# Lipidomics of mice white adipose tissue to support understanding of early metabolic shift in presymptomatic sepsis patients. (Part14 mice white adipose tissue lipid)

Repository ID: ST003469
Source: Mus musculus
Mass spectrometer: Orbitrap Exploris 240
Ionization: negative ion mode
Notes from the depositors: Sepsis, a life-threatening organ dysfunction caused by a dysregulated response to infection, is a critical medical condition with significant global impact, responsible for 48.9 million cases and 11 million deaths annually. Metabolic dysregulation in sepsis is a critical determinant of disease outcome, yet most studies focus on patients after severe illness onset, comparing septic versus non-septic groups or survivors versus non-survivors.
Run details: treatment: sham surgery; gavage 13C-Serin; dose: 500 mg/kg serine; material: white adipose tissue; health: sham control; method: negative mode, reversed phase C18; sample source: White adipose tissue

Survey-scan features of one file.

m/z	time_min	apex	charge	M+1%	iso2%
1189.247	14.43	3.5e6	1	72	-
1307.185	14.43	3.2e6	1	128	-
1097.200	14.43	2.8e6	1	94	96
1187.251	14.43	2.7e6	1	104	-
1218.135	14.44	6.7e6	1	100	78
1217.134	14.44	5.3e6	-	-	-
1412.335	14.44	3.6e6	1	136	-
1395.348	14.45	1.1e8	1	133	-
223.028	14.45	5.1e7	-	-	-
239.060	14.45	2.5e7	-	-	-
313.078	14.45	1.3e7	1	21	15
224.027	14.45	6.4e6	1	9	7
1385.320	14.45	5.6e6	1	135	-
225.025	14.45	5.3e6	-	-	-
297.047	14.45	4.6e6	-	-	-
202.079	14.45	3.9e6	1	9	-
240.059	14.45	3.1e6	1	10	-
241.056	14.45	2.6e6	-	-	-
387.097	14.45	2.5e6	1	31	19
1247.218	14.57	6.2e6	1	123	-
1250.217	14.57	6.0e6	1	64	34
1161.165	14.57	3.0e6	-	-	-
1233.257	14.58	3.7e6	1	114	-
1469.368	14.67	7.2e7	1	139	-
223.028	14.67	3.9e7	-	-	-
239.060	14.67	1.6e7	-	-	-
313.078	14.67	9.8e6	1	23	13
224.027	14.67	5.3e6	1	12	7
297.047	14.67	4.2e6	-	-	-
225.025	14.67	3.9e6	-	-	-
1459.337	14.67	3.7e6	1	143	-
1293.224	14.67	3.1e6	1	110	-
202.079	14.67	2.8e6	1	11	-
1397.237	14.68	3.3e6	1	124	-
1217.134	14.69	3.8e6	1	107	-
743.139	14.70	2.8e6	1	66	56
1187.251	14.83	5.4e6	1	115	-
1157.167	14.85	7.1e6	1	114	-
1249.217	14.86	7.9e6	-	-	-
223.028	14.87	2.1e7	-	-	-
239.060	14.87	5.3e6	-	-	-
313.078	14.87	4.3e6	1	20	13
224.027	14.87	2.9e6	1	8	6
297.047	14.87	2.7e6	-	-	-
1337.268	14.90	2.5e6	1	126	-
223.028	15.06	1.3e7	-	-	-
239.060	15.06	3.2e6	-	-	-
223.028	15.25	8.8e6	-	-	-
223.028	15.42	4.9e6	-	-	-
223.028	15.58	3.0e6	-	-	-
